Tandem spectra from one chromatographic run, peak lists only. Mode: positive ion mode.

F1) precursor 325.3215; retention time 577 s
90.977 : 35 | 97.107 : 34 | 120.986 : 33 | 158.963 : 40 | 168.184 : 31 | 171.058 : 9 | 174.997 : 25 | 182.192 : 31 | 188.032 : 31 | 197.225 : 27 | 206.067 : 21 | 218.111 : 15 | 249.975 : 22 | 254.246 : 22 | 255.248 : 19 | 268.115 : 18 | 278.147 : 22 | 283.176 : 11 | 284.295 : 22 | 308.294 : 25 | 323.180 : 31 | 325.326 : 100

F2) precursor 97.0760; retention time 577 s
84.486 : 23 | 97.076 : 100

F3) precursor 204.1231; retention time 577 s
87.043 : 42 | 101.059 : 46 | 121.078 : 33 | 124.090 : 31 | 130.085 : 49 | 144.105 : 48 | 145.096 : 49 | 146.067 : 39 | 149.089 : 35 | 150.105 : 38 | 160.077 : 37 | 162.053 : 43 | 162.078 : 32 | 162.909 : 60 | 164.092 : 35 | 164.117 : 51 | 166.012 : 23 | 186.109 : 47 | 188.984 : 47 | 204.125 : 100

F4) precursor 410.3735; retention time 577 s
128.113 : 54 | 131.053 : 44 | 158.962 : 50 | 165.158 : 42 | 174.936 : 49 | 177.017 : 46 | 221.178 : 44 | 224.973 : 54 | 229.065 : 50 | 242.286 : 61 | 244.118 : 42 | 277.063 : 43 | 298.174 : 55 | 321.309 : 45 | 331.145 : 51 | 333.330 : 58 | 348.322 : 100 | 371.203 : 52 | 373.245 : 60 | 377.320 : 49 | 394.349 : 61 | 410.376 : 52

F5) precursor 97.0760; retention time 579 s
94.063 : 20 | 97.077 : 100

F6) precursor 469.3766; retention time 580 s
104.969 : 21 | 120.989 : 19 | 149.064 : 24 | 154.099 : 27 | 162.103 : 21 | 166.923 : 21 | 172.097 : 28 | 175.953 : 19 | 184.890 : 18 | 200.860 : 22 | 218.916 : 39 | 240.106 : 22 | 255.051 : 19 | 288.176 : 27 | 310.847 : 26 | 326.153 : 21 | 352.824 : 28 | 354.738 : 24 | 425.278 : 18 | 426.788 : 19 | 467.362 : 32 | 469.376 : 100

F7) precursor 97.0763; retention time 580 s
75.928 : 2 | 97.075 : 100

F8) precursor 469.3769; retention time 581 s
169.119 : 55 | 185.887 : 56 | 189.022 : 37 | 190.063 : 47 | 195.120 : 38 | 212.095 : 44 | 239.029 : 37 | 254.100 : 57 | 268.936 : 49 | 284.117 : 63 | 284.814 : 43 | 287.185 : 100 | 288.193 : 47 | 342.849 : 46 | 344.855 : 53 | 345.213 : 63 | 405.181 : 66 | 414.276 : 37 | 421.343 : 48 | 466.536 : 67 | 467.271 : 91 | 467.406 : 53

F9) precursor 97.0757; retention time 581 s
97.079 : 100 | 97.297 : 8 | 97.313 : 10

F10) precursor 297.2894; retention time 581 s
80.945 : 23 | 90.978 : 33 | 97.099 : 24 | 162.810 : 22 | 173.111 : 26 | 175.097 : 20 | 183.110 : 25 | 184.887 : 27 | 185.895 : 23 | 215.115 : 21 | 222.102 : 22 | 236.216 : 27 | 239.272 : 25 | 240.229 : 18 | 252.876 : 25 | 254.282 : 21 | 257.247 : 17 | 258.882 : 24 | 278.170 : 19 | 279.222 : 22 | 295.294 : 26 | 297.290 : 100

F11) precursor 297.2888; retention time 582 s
146.120 : 50 | 147.114 : 51 | 158.957 : 67 | 161.019 : 52 | 170.085 : 35 | 172.097 : 80 | 175.147 : 74 | 177.025 : 51 | 181.160 : 39 | 184.888 : 100 | 199.114 : 63 | 213.093 : 37 | 226.949 : 66 | 229.162 : 43 | 240.045 : 65 | 252.884 : 41 | 253.226 : 55 | 265.773 : 48 | 267.319 : 55 | 270.079 : 40 | 280.140 : 56 | 280.269 : 51

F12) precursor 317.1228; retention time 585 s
80.951 : 39 | 160.055 : 19 | 162.999 : 26 | 182.100 : 16 | 184.885 : 19 | 186.104 : 27 | 190.145 : 26 | 190.908 : 28 | 206.039 : 24 | 228.172 : 23 | 231.019 : 27 | 233.085 : 18 | 234.234 : 22 | 247.957 : 18 | 277.225 : 14 | 315.181 : 22 | 315.234 : 20 | 315.279 : 17 | 317.120 : 100

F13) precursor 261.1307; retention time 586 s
80.960 : 5 | 91.977 : 5 | 105.067 : 5 | 107.965 : 3 | 124.092 : 5 | 136.077 : 6 | 172.094 : 6 | 177.052 : 4 | 187.111 : 5 | 191.934 : 6 | 211.011 : 6 | 218.173 : 6 | 219.172 : 3 | 221.951 : 2 | 227.126 : 5 | 228.909 : 5 | 259.124 : 9 | 261.132 : 100

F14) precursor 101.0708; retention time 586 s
101.071 : 100 | 101.108 : 28

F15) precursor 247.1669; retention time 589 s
80.951 : 42 | 99.042 : 46 | 124.089 : 90 | 125.093 : 59 | 125.988 : 54 | 172.097 : 54 | 176.087 : 30 | 186.116 : 72 | 187.111 : 30 | 188.116 : 31 | 189.140 : 34 | 204.126 : 28 | 207.861 : 52 | 220.115 : 33 | 247.167 : 100

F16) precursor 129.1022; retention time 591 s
93.057 : 11 | 129.102 : 100

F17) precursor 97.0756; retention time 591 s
81.979 : 9 | 97.075 : 100

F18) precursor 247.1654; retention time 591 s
80.947 : 33 | 83.063 : 27 | 86.057 : 16 | 101.059 : 25 | 124.086 : 100 | 136.070 : 33 | 164.082 : 22 | 172.097 : 27 | 186.114 : 41 | 188.081 : 18 | 200.864 : 13 | 211.139 : 30 | 223.988 : 27 | 230.084 : 15 | 230.120 : 27 | 247.165 : 44

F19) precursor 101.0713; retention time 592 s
100.094 : 7 | 100.949 : 10 | 101.071 : 100 | 101.106 : 30

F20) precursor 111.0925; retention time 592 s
100.014 : 12 | 111.091 : 100

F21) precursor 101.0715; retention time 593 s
100.110 : 12 | 101.072 : 100 | 101.108 : 19

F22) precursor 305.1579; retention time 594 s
162.907 : 12 | 187.120 : 11 | 193.140 : 2 | 201.879 : 6 | 205.133 : 14 | 219.096 : 9 | 235.221 : 10 | 238.118 : 8 | 244.846 : 12 | 246.130 : 10 | 248.168 : 2 | 303.132 : 20 | 303.236 : 7 | 305.158 : 100

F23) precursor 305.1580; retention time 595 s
115.088 : 12 | 132.026 : 1 | 148.054 : 14 | 174.117 : 16 | 205.093 : 5 | 212.235 : 13 | 220.107 : 10 | 222.185 : 10 | 229.096 : 8 | 238.114 : 13 | 249.127 : 12 | 262.118 : 6 | 275.204 : 5 | 303.108 : 6 | 303.151 : 20 | 303.305 : 5 | 305.159 : 100

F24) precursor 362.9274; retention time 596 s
90.976 : 58 | 158.964 : 73 | 165.087 : 10 | 172.103 : 13 | 175.119 : 13 | 189.116 : 10 | 193.073 : 10 | 195.090 : 11 | 222.968 : 10 | 224.086 : 11 | 226.952 : 100 | 228.951 : 11 | 286.182 : 10 | 290.131 : 10 | 291.144 : 13 | 293.102 : 12 | 294.004 : 12 | 305.155 : 10 | 309.063 : 11 | 321.214 : 11 | 327.124 : 12 | 361.155 : 12

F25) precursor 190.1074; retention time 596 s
74.894 : 12 | 87.043 : 32 | 103.952 : 19 | 107.058 : 17 | 109.071 : 7 | 117.044 : 12 | 123.055 : 18 | 130.084 : 41 | 149.083 : 14 | 159.095 : 11 | 161.100 : 13 | 161.151 : 3 | 164.112 : 13 | 173.075 : 11 | 174.075 : 10 | 174.099 : 13 | 175.106 : 15 | 188.106 : 13 | 190.111 : 100

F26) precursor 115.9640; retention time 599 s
74.938 : 22 | 83.037 : 18 | 98.959 : 24 | 101.942 : 15 | 101.960 : 10 | 102.948 : 15 | 106.862 : 20 | 113.964 : 14 | 115.963 : 100

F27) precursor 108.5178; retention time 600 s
74.935 : 14 | 77.004 : 9 | 77.997 : 18 | 82.011 : 13 | 82.997 : 22 | 86.005 : 32 | 87.003 : 96 | 87.106 : 12 | 89.009 : 16 | 91.007 : 16 | 92.978 : 12 | 95.030 : 18 | 96.011 : 20 | 97.949 : 10 | 98.015 : 100 | 99.015 : 22 | 100.013 : 14

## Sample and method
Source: Homo sapiens
MS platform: maXis (Bruker Daltonics maXis series)
Preparation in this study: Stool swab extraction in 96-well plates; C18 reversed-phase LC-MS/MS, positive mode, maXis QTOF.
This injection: material: human stool
Project: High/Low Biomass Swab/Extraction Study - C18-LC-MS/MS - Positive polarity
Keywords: HighBiomass, LowBiomass
